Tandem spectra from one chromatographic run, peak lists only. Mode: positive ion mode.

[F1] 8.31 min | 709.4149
mz,intensity
87.0435,4
337.1043,6
365.1328,7
597.2856,2
651.3345,3
653.3547,5
654.3705,3
707.3979,38
707.4758,8
709.4136,100

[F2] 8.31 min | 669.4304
mz,intensity
87.0443,9
101.0689,7
117.0920,7
227.1206,5
366.1382,5
599.4294,11
646.4258,6
666.9545,20
667.4606,18
669.4313,100

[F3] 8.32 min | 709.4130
mz,intensity
117.0942,3
365.1329,6
551.2773,3
597.2913,2
651.3305,3
653.3538,6
706.4930,2
707.3994,37
707.4698,10
709.4146,100

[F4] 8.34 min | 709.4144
mz,intensity
117.0933,4
365.1368,13
366.1369,4
595.2656,4
651.3272,4
653.3489,7
706.5086,4
707.4023,43
707.5034,9
709.4143,100

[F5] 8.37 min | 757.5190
mz,intensity
117.0916,6
175.1334,5
186.1233,3
215.1435,4
447.2903,3
746.5266,3
754.5991,5
755.0439,17
755.5422,13
757.5190,100

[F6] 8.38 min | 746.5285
mz,intensity
117.0919,100
157.1204,18
175.1333,44
186.1256,52
215.1468,54
233.1732,41
244.1688,21
273.1851,39
447.2870,25
505.3340,20

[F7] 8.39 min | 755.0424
mz,intensity
117.0921,31
175.1322,34
215.1461,14
233.1734,20
273.1878,21
389.2478,14
505.3284,13
746.5251,14
752.5666,16
755.0372,100

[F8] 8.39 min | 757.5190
mz,intensity
117.0913,3
244.1617,2
621.4178,2
747.0269,3
754.5004,3
754.5371,2
754.6039,4
755.0435,19
755.5414,12
757.5199,100

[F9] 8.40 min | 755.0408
mz,intensity
117.0911,46
175.1343,20
389.2560,36
447.2967,50
505.3373,27
563.3775,21
621.4102,20
694.5763,33
752.5339,20
755.0410,100

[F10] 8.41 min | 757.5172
mz,intensity
117.0920,4
175.1349,3
186.1222,2
244.1654,3
302.1979,3
754.5129,3
754.5963,3
755.0463,17
755.5418,17
757.5209,100

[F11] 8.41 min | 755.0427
mz,intensity
117.0883,27
157.1204,15
302.2067,15
360.2480,17
389.2532,16
447.2947,15
505.3389,23
621.4166,16
747.0309,14
755.0394,100

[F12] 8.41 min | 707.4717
mz,intensity
175.1329,7
315.0314,8
365.1372,35
423.1984,6
613.3462,8
704.5047,10
704.5439,6
705.4534,17
705.5434,6
707.4710,100

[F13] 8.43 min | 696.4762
mz,intensity
81.0317,15
87.0439,86
101.0692,17
200.1196,20
229.1421,21
258.1625,17
693.4997,35
694.0011,23
694.4985,30
696.4765,100

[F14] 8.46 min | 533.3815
mz,intensity
95.0820,1
147.0396,2
249.1041,1
282.2789,2
319.2278,2
407.3110,2
515.3647,1
531.3561,7
531.3880,9
533.3802,100

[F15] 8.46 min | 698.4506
mz,intensity
87.0433,13
229.1448,5
287.1815,3
676.4512,3
695.4822,3
695.5327,4
695.5648,4
695.9702,19
696.4699,19
698.4527,100

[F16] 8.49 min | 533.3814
mz,intensity
95.0850,1
249.1593,1
261.2412,2
262.2464,2
282.2815,2
407.3165,2
531.2356,2
531.3801,9
531.4760,1
533.3811,100

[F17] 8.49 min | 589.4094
mz,intensity
189.1105,7
310.3109,6
333.1660,7
336.1885,3
451.3366,3
586.3737,3
587.3832,6
587.4279,5
587.5483,4
589.4094,100

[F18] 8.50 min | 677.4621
mz,intensity
326.3008,17
337.1032,20
365.1377,59
505.3475,11
537.4861,11
538.5220,97
539.5234,31
674.5098,11
675.4442,18
677.4630,100

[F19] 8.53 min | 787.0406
mz,intensity
117.0891,5
260.2377,8
588.5374,13
589.5402,5
750.5914,10
751.5951,6
784.0608,10
784.5664,11
785.0693,10
787.0415,100

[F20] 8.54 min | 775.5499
mz,intensity
99.0795,21
117.0905,100
175.1330,49
186.1235,41
215.1400,30
233.1739,36
244.1668,23
273.1898,27
447.2942,24
773.5113,22

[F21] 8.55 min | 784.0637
mz,intensity
117.0906,63
175.1334,33
244.1674,23
260.2404,41
588.5284,50
737.5133,25
750.5883,40
780.4572,32
781.5715,34
784.0640,100

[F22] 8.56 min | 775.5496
mz,intensity
117.0900,100
175.1323,35
186.1240,46
215.1440,53
233.1726,41
244.1672,49
273.1855,31
331.2304,27
447.2954,32
563.3751,34

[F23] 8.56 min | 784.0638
mz,intensity
117.0903,39
175.1339,16
260.2375,21
447.2900,24
588.5389,16
621.4186,25
737.5000,15
780.4659,26
781.5823,31
784.0642,100

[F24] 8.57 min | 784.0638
mz,intensity
233.1720,18
302.2062,23
331.2227,21
389.2439,21
447.2911,24
750.5812,21
776.0551,20
780.4547,30
781.5793,23
784.0603,100

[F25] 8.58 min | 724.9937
mz,intensity
87.0428,66
117.0883,14
203.1280,17
229.1384,12
258.1655,14
707.5040,12
721.4889,35
722.5087,55
723.0280,18
724.9965,100

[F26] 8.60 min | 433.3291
mz,intensity
149.0559,12
283.0970,2
395.3694,2
407.4550,2
413.3745,2
414.3697,3
431.1832,3
431.3226,2
431.3656,3
433.3287,100

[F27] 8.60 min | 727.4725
mz,intensity
87.0434,10
175.1358,3
200.1212,6
316.1975,4
417.2578,3
704.4694,5
704.9796,5
724.9930,22
725.4957,24
727.4763,100

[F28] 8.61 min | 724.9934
mz,intensity
87.0449,72
101.0723,21
117.0905,36
137.1086,22
175.1323,22
337.1090,10
704.4770,17
721.4849,37
722.5204,33
724.9927,100

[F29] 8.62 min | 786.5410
mz,intensity
117.0916,4
389.2492,5
447.2929,3
505.3364,3
563.3693,3
679.4642,4
783.5629,3
784.0659,8
784.5651,11
786.5422,100

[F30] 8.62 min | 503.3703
mz,intensity
95.0895,3
181.1210,3
219.1021,10
220.1026,5
307.1085,5
363.1704,4
441.3308,3
461.3423,4
501.3555,11
503.3708,100

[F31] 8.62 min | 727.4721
mz,intensity
87.0434,26
117.0909,8
175.1329,7
233.1734,5
244.1600,4
704.9673,5
723.5036,4
724.9962,40
725.4983,48
727.4745,100

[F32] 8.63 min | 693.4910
mz,intensity
101.0699,4
355.2671,7
373.2774,7
409.2233,5
655.5284,4
690.4564,4
690.9783,4
691.4761,15
691.5125,16
693.4910,100

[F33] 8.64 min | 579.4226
mz,intensity
149.1340,5
277.1819,6
352.2542,5
435.3523,5
449.3698,5
559.4725,9
561.4908,6
576.4214,6
577.4053,33
579.4248,100

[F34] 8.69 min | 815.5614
mz,intensity
81.0288,2
117.0907,10
175.1321,3
244.1644,3
365.1353,7
812.5651,5
813.0852,18
813.4724,2
813.5891,23
815.5637,100

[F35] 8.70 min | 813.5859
mz,intensity
117.0899,62
273.1884,29
365.1398,32
471.3420,34
497.3354,23
809.5922,22
810.4626,29
810.5956,28
811.4786,22
813.5786,100

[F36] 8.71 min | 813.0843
mz,intensity
117.0906,51
337.1024,18
497.3240,30
621.4178,17
679.4557,19
795.5363,22
809.4920,19
810.4722,19
810.6121,21
813.0850,100

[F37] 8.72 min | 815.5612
mz,intensity
117.0914,5
175.1322,2
233.1748,2
244.1652,2
355.0257,3
447.2924,4
621.4279,2
813.0834,13
813.5847,17
815.5623,100

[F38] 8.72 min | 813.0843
mz,intensity
117.0908,31
175.1332,24
389.2532,18
447.2979,22
563.3753,19
621.4363,19
737.5081,20
795.5460,22
809.5631,18
813.0819,100

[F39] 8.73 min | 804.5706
mz,intensity
117.0905,100
175.1321,55
186.1245,57
215.1465,55
233.1725,45
273.1886,51
355.0333,38
447.2951,41
505.3372,41
801.5438,33

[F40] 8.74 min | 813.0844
mz,intensity
117.0902,37
175.1326,39
233.1738,30
273.1825,34
447.2974,44
505.3308,31
621.4212,31
737.5035,28
811.1122,26
813.0881,100

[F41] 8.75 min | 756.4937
mz,intensity
87.0433,15
337.1060,12
694.5836,3
695.5710,4
733.9851,3
753.5604,4
754.0164,35
754.5170,31
754.5969,7
756.4925,100

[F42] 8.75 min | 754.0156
mz,intensity
87.0440,100
203.1284,29
255.1579,14
337.1083,30
517.3921,14
733.4899,20
751.5269,19
751.5623,21
752.0410,14
754.0206,79

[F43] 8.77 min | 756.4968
mz,intensity
87.0437,23
200.1225,8
229.1418,6
337.1076,10
476.2886,5
733.9924,8
754.0159,29
754.5103,25
754.5937,10
756.4929,100

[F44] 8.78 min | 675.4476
mz,intensity
206.1384,8
337.1058,24
365.1356,48
417.2170,9
672.4453,9
672.4962,8
672.9801,8
673.4077,8
673.4698,49
675.4495,100

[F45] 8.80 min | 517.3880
mz,intensity
85.1025,2
139.1099,2
165.0895,2
195.1371,2
233.1159,63
234.1167,7
235.1306,9
251.1279,2
515.3538,13
517.3872,100

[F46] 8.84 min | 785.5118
mz,intensity
81.0308,6
87.0429,21
117.0905,6
203.1272,5
229.1385,6
316.2120,4
762.5140,5
783.0394,27
783.5391,30
785.5157,100

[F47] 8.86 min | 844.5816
mz,intensity
365.1375,4
505.3822,4
840.8892,4
841.2298,4
841.5762,7
841.6211,6
841.6639,5
842.1015,13
842.5986,18
844.5838,100

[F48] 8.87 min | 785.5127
mz,intensity
87.0437,18
200.1201,5
203.1282,3
258.1674,3
287.1841,4
762.5108,5
763.0136,5
783.0373,24
783.5387,34
785.5131,100

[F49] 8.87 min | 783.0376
mz,intensity
81.0290,12
87.0434,83
203.1307,17
762.5108,32
779.4506,14
779.5312,24
780.5619,29
781.4570,12
781.5349,20
783.0368,100

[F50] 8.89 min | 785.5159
mz,intensity
87.0429,20
203.1283,4
229.1453,4
365.1351,2
762.5111,5
763.0109,7
763.5179,3
783.0394,29
783.5427,28
785.5170,100

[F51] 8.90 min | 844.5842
mz,intensity
117.0901,4
273.1859,2
331.2168,2
389.2496,2
563.3763,3
621.4226,3
841.5812,5
842.1043,20
842.6112,17
844.5831,100

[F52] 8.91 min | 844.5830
mz,intensity
117.0910,2
175.1344,3
233.1751,2
505.3313,2
621.4236,2
679.4688,2
841.5972,3
842.1071,17
842.6059,18
844.5840,100

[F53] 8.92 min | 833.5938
mz,intensity
99.0796,29
117.0900,100
175.1326,53
186.1248,31
215.1463,38
233.1747,61
244.1660,52
273.1893,35
302.2085,43
447.2905,37

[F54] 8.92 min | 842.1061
mz,intensity
117.0910,26
175.1324,17
186.1243,14
233.1738,18
389.2553,22
447.2979,16
505.3381,12
563.3723,16
737.5019,12
842.1067,100

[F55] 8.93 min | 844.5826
mz,intensity
117.0913,3
175.1333,2
621.4175,3
679.4705,2
737.4994,2
841.1024,2
841.5767,3
842.1048,14
842.6062,16
844.5830,100

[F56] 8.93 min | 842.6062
mz,intensity
117.0893,17
175.1332,11
447.2920,29
505.3325,19
563.3755,24
621.4164,19
679.4545,18
737.5082,17
841.0925,16
842.6042,100

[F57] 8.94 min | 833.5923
mz,intensity
101.0948,58
117.0906,100
175.1309,54
186.1235,57
215.1449,53
233.1757,64
244.1653,69
273.1851,71
302.2089,63
331.2280,55

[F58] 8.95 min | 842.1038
mz,intensity
117.0900,20
175.1315,12
302.2056,14
447.2894,13
505.3363,25
563.3776,22
621.4147,26
679.4630,16
839.6229,16
842.1039,100

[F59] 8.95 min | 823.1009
mz,intensity
87.0425,26
101.0987,28
115.0733,40
117.0910,86
175.1339,77
204.1511,32
233.1761,100
262.1947,42
291.2172,52
821.5513,27

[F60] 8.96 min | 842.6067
mz,intensity
117.0893,24
175.1321,26
505.3347,38
563.3767,22
621.4127,23
679.4594,31
737.4963,23
795.5433,25
841.0917,23
842.6058,100

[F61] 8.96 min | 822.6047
mz,intensity
87.0441,48
108.0856,39
115.0752,64
117.0904,100
157.1240,45
175.1338,95
204.1537,48
233.1749,97
262.1952,39
291.2174,44

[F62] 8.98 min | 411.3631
mz,intensity
81.0717,6
157.0976,4
163.1504,6
186.0949,6
211.1457,4
215.1423,7
254.2629,5
289.2542,4
321.1546,4
411.3649,100

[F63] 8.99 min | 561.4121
mz,intensity
281.2981,8
282.2794,88
283.2855,9
299.3044,17
309.3268,17
310.3106,93
311.3128,9
327.3372,16
559.3937,13
561.4138,100

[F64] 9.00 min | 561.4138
mz,intensity
281.2953,11
282.2798,79
299.3072,14
309.3260,11
310.3106,74
311.3132,7
327.3356,13
559.3873,15
559.4745,7
561.4123,100

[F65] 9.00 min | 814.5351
mz,intensity
87.0428,20
200.1225,6
203.1293,6
791.5388,11
792.0432,8
811.5778,7
812.0570,24
812.5580,30
812.6240,8
814.5416,100

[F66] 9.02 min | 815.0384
mz,intensity
87.0435,16
117.0908,7
791.5398,8
792.0360,9
811.6289,6
812.0582,27
812.5604,30
812.6332,7
813.0654,9
815.0385,100

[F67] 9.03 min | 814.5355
mz,intensity
87.0433,14
203.1244,3
652.5765,3
791.5226,6
792.0301,5
811.6078,6
812.0540,25
812.5588,38
812.6281,7
814.5341,100

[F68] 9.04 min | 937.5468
mz,intensity
395.0262,3
765.5779,3
807.4203,6
842.4893,3
879.4698,3
882.4947,3
935.4311,3
935.5325,33
935.6636,4
937.5493,100

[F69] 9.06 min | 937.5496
mz,intensity
251.1289,3
751.3546,3
807.4196,5
808.4189,2
881.4856,5
882.4979,2
935.4698,2
935.5343,27
935.6777,2
937.5484,100

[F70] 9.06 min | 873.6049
mz,intensity
175.1325,5
533.2523,3
563.3785,5
594.2803,3
737.5010,3
869.6111,3
870.6252,5
871.1241,23
871.6210,24
873.6057,100

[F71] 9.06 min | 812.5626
mz,intensity
87.0425,100
203.1283,30
778.6041,18
791.5544,22
792.0336,39
792.5345,19
809.5751,22
810.0803,19
810.5752,19
812.5552,88

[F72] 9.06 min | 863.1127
mz,intensity
117.0906,100
157.1212,24
175.1327,85
186.1233,37
215.1458,30
233.1774,31
244.1654,55
273.1898,33
291.2129,30
389.2619,24

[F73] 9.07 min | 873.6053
mz,intensity
117.0899,4
175.1324,3
233.1742,2
302.2111,2
593.2751,2
862.6075,2
870.6207,4
871.1231,12
871.6251,18
873.6060,100

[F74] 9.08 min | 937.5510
mz,intensity
395.0238,4
677.2767,4
695.2789,3
751.3494,4
752.3561,4
765.5665,5
807.4231,4
881.4870,5
935.5295,10
937.5504,100

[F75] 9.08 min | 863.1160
mz,intensity
99.0795,22
117.0906,100
175.1322,42
186.1244,42
215.1431,36
233.1740,46
244.1694,27
331.2288,31
505.3369,21
621.4228,29

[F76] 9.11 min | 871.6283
mz,intensity
117.0910,23
447.2922,19
563.3772,18
593.2783,16
621.4175,18
679.4579,15
737.4929,19
868.6473,16
869.1561,18
871.6242,100

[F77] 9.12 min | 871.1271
mz,intensity
115.0750,14
117.0901,18
175.1344,26
447.2909,21
563.3788,24
621.4187,20
679.4617,18
737.4953,17
795.5399,20
871.1330,100

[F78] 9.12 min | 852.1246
mz,intensity
99.0803,36
101.0945,27
108.0854,34
117.0909,100
137.1060,31
175.1315,95
204.1525,32
233.1739,74
262.1973,33
291.2173,53

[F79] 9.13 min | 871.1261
mz,intensity
117.0907,13
175.1336,16
505.3362,21
563.3745,18
621.4149,19
679.4581,14
737.5032,14
795.5493,12
868.6584,11
871.1259,100

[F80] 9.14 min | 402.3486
mz,intensity
136.0533,14
137.0613,10
138.0671,7
150.0696,3
163.0751,5
163.1141,3
177.0907,17
400.2647,4
400.3145,6
402.3498,100

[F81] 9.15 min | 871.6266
mz,intensity
81.0319,13
117.0895,13
175.1322,15
273.1865,11
389.2483,14
447.2938,16
505.3328,13
563.3765,15
621.4224,16
871.6245,100

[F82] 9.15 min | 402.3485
mz,intensity
136.0523,10
137.0593,40
138.0590,7
149.0603,4
149.0974,3
163.0784,9
177.0920,27
178.0933,3
400.3121,11
402.3493,100

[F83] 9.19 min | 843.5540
mz,intensity
87.0442,19
820.5525,10
821.0557,7
821.5485,5
839.6008,5
841.0870,25
841.5843,37
841.6652,4
841.9254,4
843.5562,100

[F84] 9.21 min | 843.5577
mz,intensity
87.0436,15
99.0802,4
820.5560,8
821.0476,7
821.5490,4
839.5731,5
841.0850,27
841.5845,41
841.6594,6
843.5576,100

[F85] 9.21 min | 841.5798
mz,intensity
87.0438,58
117.0886,15
203.1255,18
527.4125,13
820.5500,26
821.0527,23
821.5633,15
838.6026,25
839.5821,23
841.5803,100

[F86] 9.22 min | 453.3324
mz,intensity
83.0876,5
139.0729,4
187.0357,72
187.1733,5
188.0406,14
244.2647,6
255.2303,6
271.1740,4
451.1846,4
453.3338,100

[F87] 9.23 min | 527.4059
mz,intensity
123.1117,9
175.1094,8
190.8989,17
243.1380,24
253.2185,8
342.3000,8
510.4511,8
524.5925,13
525.2912,12
527.4097,100

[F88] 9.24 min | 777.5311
mz,intensity
87.0426,14
117.0922,7
233.1781,7
287.1866,7
773.5209,10
773.5626,15
774.5927,8
775.0565,20
775.5514,28
777.5321,100

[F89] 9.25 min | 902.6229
mz,intensity
99.0814,5
117.0896,5
186.1282,4
563.3805,4
898.6711,4
899.6458,10
900.1473,17
900.6558,23
901.0589,3
902.6229,100

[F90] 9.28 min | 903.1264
mz,intensity
117.0919,4
175.1329,3
621.4203,5
679.4656,4
899.6315,4
900.1439,13
900.6475,16
901.1387,8
901.6212,14
903.1258,100

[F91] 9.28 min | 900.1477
mz,intensity
117.0909,43
175.1310,16
233.1724,24
447.2881,20
505.3321,36
563.3808,26
621.4063,16
897.6442,35
898.1658,21
900.1462,100

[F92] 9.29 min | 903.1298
mz,intensity
117.0902,4
175.1332,4
621.4214,3
679.4620,2
899.6353,4
900.1465,19
900.6524,24
901.1523,12
901.6233,13
903.1276,100

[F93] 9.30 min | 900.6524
mz,intensity
117.0912,18
331.2334,16
389.2550,18
563.3734,15
621.4246,19
737.5086,18
897.6688,21
898.6609,18
899.1393,16
900.6511,100

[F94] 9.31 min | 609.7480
mz,intensity
81.0300,5
87.0435,4
101.0981,4
117.0901,7
186.1225,6
247.8314,5
248.1766,4
294.2419,5
607.5305,4
609.7502,100

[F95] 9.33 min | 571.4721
mz,intensity
261.1491,6
411.1956,2
411.3618,100
412.3664,31
413.3654,4
571.4677,3

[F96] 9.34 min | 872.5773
mz,intensity
87.0428,11
229.1449,4
233.1716,4
710.6573,4
849.5788,6
850.0724,8
850.5784,4
870.1026,21
870.6041,29
872.5786,100

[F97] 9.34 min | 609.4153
mz,intensity
99.0790,5
117.0895,5
247.8296,6
302.2037,5
389.2536,7
411.3642,11
447.2892,6
607.4872,7
607.5239,5
609.4128,100

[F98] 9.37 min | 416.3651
mz,intensity
123.0799,5
150.0675,19
151.0750,73
152.0811,10
164.0829,2
177.0888,3
191.1052,17
192.1108,3
205.1212,4
416.3650,100

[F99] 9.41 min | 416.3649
mz,intensity
123.0792,2
150.0675,9
151.0750,47
152.0797,6
163.1126,1
177.0911,3
191.1081,12
192.1091,2
205.1232,3
416.3647,100

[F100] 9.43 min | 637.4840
mz,intensity
145.0988,6
263.2378,6
357.2832,7
384.2502,6
411.3611,100
412.3636,60
471.3496,7
634.4958,10
635.4113,6
635.5231,20

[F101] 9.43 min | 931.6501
mz,intensity
99.0784,9
101.0705,6
117.0920,7
233.1741,5
429.2785,6
927.6621,7
928.6547,13
929.1642,19
929.6849,18
931.6495,100

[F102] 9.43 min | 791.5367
mz,intensity
117.0891,19
157.1196,18
227.1997,20
233.1737,21
235.1605,13
768.5320,11
787.5552,13
789.0519,26
789.5526,50
791.5338,100

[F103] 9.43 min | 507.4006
mz,intensity
85.1006,11
93.0721,10
95.0849,15
179.1486,9
195.1249,16
236.2422,10
458.2748,10
504.2842,16
505.3341,16
507.4018,100

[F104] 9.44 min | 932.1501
mz,intensity
117.0919,6
175.1349,9
233.1733,6
927.6746,5
928.6559,8
929.1737,28
929.6598,34
930.1766,18
930.6332,36
932.1490,100

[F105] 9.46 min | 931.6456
mz,intensity
117.0906,4
175.1324,3
331.2287,2
391.2484,3
928.5817,3
928.6678,5
929.1643,13
929.6013,6
929.6675,24
931.6431,100

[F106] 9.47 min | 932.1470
mz,intensity
117.0924,4
175.1338,4
563.3715,3
679.4633,3
737.4952,3
929.1606,14
929.6712,23
930.1714,9
930.6469,18
932.1480,100

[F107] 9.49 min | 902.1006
mz,intensity
87.0435,13
117.0906,4
203.1270,3
258.1657,3
878.5919,8
879.0923,7
899.1193,33
899.6214,36
900.1239,17
902.1003,100

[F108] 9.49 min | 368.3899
mz,intensity
81.0702,1
102.0909,1
111.0782,1
121.0976,1
211.0979,1
239.1633,1
294.7735,1
366.1399,14
366.1986,2
368.3886,100

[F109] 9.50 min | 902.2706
mz,intensity
87.0602,10
203.1683,3
229.1866,3
878.7573,7
879.2630,6
899.2894,31
899.7945,39
900.1161,3
900.2993,20
902.2722,100

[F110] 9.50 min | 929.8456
mz,intensity
117.1135,20
175.1669,17
447.3813,20
563.4846,14
621.5447,23
679.5908,21
795.6962,20
853.7388,16
928.3409,14
929.8474,100

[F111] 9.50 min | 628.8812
mz,intensity
117.1116,14
317.2313,6
345.2679,5
389.3280,6
447.3763,6
505.4324,6
563.4843,8
625.6185,22
626.6164,12
628.8807,100

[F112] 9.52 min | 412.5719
mz,intensity
83.1172,89
86.0782,46
95.1222,63
109.1427,100
119.1317,63
135.1667,39
149.1846,49
187.2130,61
226.2316,37
407.7011,44

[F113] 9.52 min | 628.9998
mz,intensity
99.1189,6
117.1381,5
175.2017,7
186.1935,6
247.9246,5
317.2861,5
621.6577,5
625.7418,17
626.7458,12
628.9992,100

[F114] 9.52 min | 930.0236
mz,intensity
117.1348,15
447.4572,16
505.5260,19
563.5903,18
679.7172,20
737.7849,21
795.8385,14
853.9053,15
927.0374,16
930.0223,100

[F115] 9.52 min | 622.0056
mz,intensity
117.1354,77
186.1965,63
227.2852,51
233.2645,49
247.9234,62
267.2763,69
447.4627,51
496.5134,50
619.5989,100
619.7292,53

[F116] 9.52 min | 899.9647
mz,intensity
87.0756,45
117.1358,13
842.2474,19
842.5682,13
878.9311,17
879.4316,32
896.9797,25
897.4844,17
897.9719,18
899.9694,100

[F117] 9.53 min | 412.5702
mz,intensity
95.1232,100
109.1437,40
121.1471,37
128.1554,36
133.1512,35
135.1672,88
137.1836,42
149.1885,36
175.2114,36
410.5063,99

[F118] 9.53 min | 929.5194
mz,intensity
117.1339,16
389.4047,17
505.5299,22
563.5916,21
621.6530,25
679.7177,35
737.7775,23
795.8438,28
911.9758,14
929.5197,100

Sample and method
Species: Homo sapiens
Instrument: maXis
Material: feces
Dataset: Danone fermentation study
Repository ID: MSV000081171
